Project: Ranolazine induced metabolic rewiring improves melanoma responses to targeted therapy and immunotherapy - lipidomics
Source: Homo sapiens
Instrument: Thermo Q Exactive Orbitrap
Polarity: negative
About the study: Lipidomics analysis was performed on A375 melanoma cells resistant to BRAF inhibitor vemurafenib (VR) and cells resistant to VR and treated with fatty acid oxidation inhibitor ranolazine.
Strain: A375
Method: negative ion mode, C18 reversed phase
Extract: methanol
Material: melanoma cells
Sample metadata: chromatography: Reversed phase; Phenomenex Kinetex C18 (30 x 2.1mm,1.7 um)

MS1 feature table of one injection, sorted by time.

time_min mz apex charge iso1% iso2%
0.59 173.0713 7.1e3 - - -
0.59 127.0752 8.9e3 - - -
0.59 261.1352 8.2e3 - - -
0.59 182.9207 7.6e3 - - -
0.59 359.1716 7.0e3 - - -
0.59 285.1712 6.2e3 - - -
0.60 180.9228 1.1e4 - - -
0.60 182.8560 7.8e3 - - -
0.60 237.1496 7.6e3 - - -
0.61 174.9462 1.0e4 - - -
0.61 221.0668 7.0e3 - - -
0.61 283.2482 6.7e3 - - -
0.61 209.8495 5.2e3 - - -
0.61 239.1400 8.2e3 - - -
0.61 200.1289 6.3e3 - - -
0.62 249.1358 7.7e3 - - -
0.62 303.2332 7.5e3 - - -
0.63 203.9042 7.2e3 - - -
0.63 147.0665 5.7e3 - - -
0.63 257.1507 1.2e4 - - -
0.63 237.9729 1.1e4 - - -
0.64 255.2470 1.7e4 - - -
0.64 136.0756 9.9e3 - - -
0.64 242.1842 6.3e3 - - -
0.64 152.0344 6.1e3 - - -
0.65 212.1288 1.1e4 - - -
0.65 179.0931 9.9e3 - - -
0.65 127.0501 1.2e4 - - -
0.65 239.0922 9.4e3 - - -
0.65 144.0556 8.5e3 - - -
0.65 131.0351 8.5e3 - - -
0.65 263.1513 8.2e3 - - -
0.65 231.1348 6.3e3 - - -
0.66 350.9451 1.0e4 - - -
0.66 254.9590 9.7e3 - - -
0.66 163.0392 7.3e3 - - -
0.66 220.9956 2.6e4 - - -
0.66 202.9027 1.5e4 - - -
0.66 283.1190 1.1e4 - - -
0.66 357.1924 1.0e4 - - -
0.66 200.1368 9.8e3 - - -
0.66 262.1563 8.7e3 - - -
0.66 343.2122 8.2e3 - - -
0.66 177.0662 7.9e3 - - -
0.66 196.0974 7.8e3 - - -
0.66 257.2125 6.9e3 - - -
0.67 342.2290 1.2e4 - - -
0.67 156.1021 9.4e3 - - -
0.67 359.1721 9.2e3 - - -
0.67 380.9350 8.8e3 - - -
0.67 237.1244 8.7e3 - - -
0.67 345.8695 8.2e3 - - -
0.67 389.1826 7.6e3 - - -
0.68 232.9754 5.2e4 - - -
0.68 417.2512 2.9e4 - - -
0.68 287.9941 2.2e4 - - -
0.68 168.0657 1.7e4 - - -
0.68 187.0608 1.4e4 - - -
0.68 168.0769 1.3e4 - - -
0.68 228.1239 1.2e4 - - -
0.68 183.0657 1.2e4 - - -
0.68 146.0812 1.1e4 - - -
0.68 199.1083 9.9e3 - - -
0.68 358.8696 8.8e3 - - -
0.68 417.2174 2.0e4 - - -
0.68 287.1140 1.6e4 - - -
0.68 367.9356 1.3e4 - - -
0.68 313.2389 1.3e4 - - -
0.68 192.9808 1.1e4 - - -
0.68 165.0548 1.0e4 - - -
0.68 241.1193 9.5e3 - - -
0.68 456.8468 9.0e3 - - -
0.68 238.9747 8.7e3 - - -
0.68 303.1452 8.1e3 - - -
0.69 416.2622 2.0e4 - - -
0.69 417.2436 1.8e4 - - -
0.69 179.0554 9.2e3 - - -
0.69 216.9979 8.7e3 - - -
0.69 228.1685 8.5e3 - - -
0.70 491.1932 4.9e4 1 31 -
0.70 144.0656 2.2e4 - - -
0.70 179.0706 1.6e4 - - -
0.70 269.1760 1.3e4 - - -
0.70 259.0822 1.2e4 - - -
0.70 243.9531 1.1e4 - - -
0.70 235.1338 1.1e4 - - -
0.70 301.9062 1.1e4 - - -
0.70 242.1843 1.0e4 - - -
0.71 418.0450 3.0e4 - - -
0.71 317.1610 1.5e4 - - -
0.71 347.0404 1.2e4 - - -
0.71 131.0603 1.1e4 - - -
0.71 202.1079 1.0e4 - - -
0.71 156.9899 4.5e4 - - -
0.71 285.9325 1.7e4 - - -
0.71 186.1210 1.7e4 - - -
0.71 148.0758 1.2e4 - - -
0.71 178.8835 1.2e4 - - -
0.71 373.1298 8.5e3 - - -
0.72 126.0548 2.0e4 - - -
0.72 209.1180 1.5e4 - - -
0.72 219.0069 1.4e4 - - -
0.72 139.0502 1.3e4 - - -
0.72 147.0662 1.1e4 - - -
0.72 180.0658 8.7e3 - - -
0.72 212.9100 3.1e4 - - -
0.72 169.0974 3.1e4 - - -
0.72 269.1509 2.3e4 - - -
0.72 207.1134 2.0e4 - - -
0.72 208.1086 1.7e4 - - -
0.72 221.1292 1.5e4 - - -
0.72 297.0473 1.4e4 - - -
0.72 175.9616 1.3e4 - - -
0.72 177.0773 1.3e4 - - -
0.72 177.1025 1.2e4 - - -
0.73 127.0865 4.6e4 - - -
0.73 174.9917 3.1e4 - - -
0.73 212.1037 2.5e4 - - -
0.73 179.0818 2.3e4 - - -
0.73 210.1243 2.2e4 - - -
0.73 237.9742 2.1e4 - - -
0.73 231.1243 1.5e4 - - -
0.73 161.0710 1.4e4 - - -
0.73 246.9812 1.2e4 - - -
0.73 371.1706 1.0e4 - - -
0.73 161.0347 8.4e3 - - -
0.73 231.1347 8.2e3 - - -
0.74 176.9594 2.0e4 - - -
0.74 417.3993 1.7e4 - - -
0.74 255.2469 1.5e4 - - -
0.74 137.0345 1.3e4 - - -
0.74 377.9143 1.2e4 - - -
0.74 219.1246 1.1e4 - - -
0.74 336.8879 1.9e4 - - -
0.74 179.0930 1.3e4 - - -
0.74 196.1086 1.3e4 - - -
0.74 262.1559 1.1e4 - - -
0.74 209.0928 1.1e4 - - -
0.74 221.0667 9.8e3 - - -
0.74 229.1806 9.2e3 - - -
0.74 188.1286 8.7e3 - - -
0.75 164.0819 6.0e4 - - -
0.75 125.0708 4.2e4 - - -
0.75 236.1404 2.6e4 - - -
0.75 148.0505 2.5e4 - - -
0.75 224.1402 1.6e4 - - -
0.75 142.9430 1.6e4 - - -
0.75 174.0665 1.4e4 - - -
0.75 198.1130 1.4e4 - - -
0.75 311.2954 1.3e4 - - -
0.75 154.0976 1.3e4 - - -
0.75 189.0773 1.2e4 - - -
0.75 373.1863 1.2e4 - - -
0.76 193.0976 2.0e4 - - -
0.76 182.0927 1.7e4 - - -
0.76 197.1290 1.6e4 - - -
0.76 315.1814 1.4e4 - - -
0.76 131.0351 1.2e4 - - -
0.76 216.9979 9.9e3 - - -
0.76 299.0265 8.1e3 - - -
0.76 344.2442 7.4e3 - - -
0.76 188.0822 2.2e4 - - -
0.76 196.8942 2.1e4 - - -
0.76 203.0929 1.9e4 - - -
0.76 250.1559 1.6e4 - - -
0.76 180.0771 1.6e4 - - -
0.76 147.0553 1.5e4 - - -
0.76 263.1513 1.3e4 - - -
0.76 213.1240 1.2e4 - - -
0.76 257.1506 1.2e4 - - -
0.76 303.2334 1.1e4 - - -
0.76 238.1194 1.0e4 - - -
0.76 194.0816 1.0e4 - - -
0.76 131.0602 9.8e3 - - -
0.76 174.9461 8.9e3 - - -
0.76 142.0862 8.8e3 - - -
0.76 305.1613 8.7e3 - - -
0.77 209.1291 2.3e4 - - -
0.77 156.0656 1.7e4 - - -
0.77 183.0040 1.1e4 - - -
0.78 251.0924 7.7e4 1 16 -
0.78 534.0940 4.8e4 - - -
0.78 195.9052 1.5e4 - - -
0.78 474.0730 1.3e4 - - -
0.78 200.0923 1.1e4 - - -
0.78 237.1495 1.0e4 - - -
0.78 532.0152 1.0e4 - - -
0.78 136.8905 1.5e5 - - -
0.78 157.0861 1.3e5 - - -
0.78 455.1115 1.2e5 1 25 -
0.78 458.0626 7.6e4 1 22 -
0.78 213.9079 5.0e4 - - -
0.78 439.1363 3.0e4 1 33 -
0.78 190.9853 2.6e4 - - -
0.78 289.1294 1.5e4 - - -
0.78 295.9116 1.4e4 - - -
0.78 187.0607 1.4e4 - - -
0.78 144.0736 1.3e4 - - -
0.78 206.9056 1.2e4 - - -
0.78 193.0864 1.1e4 - - -
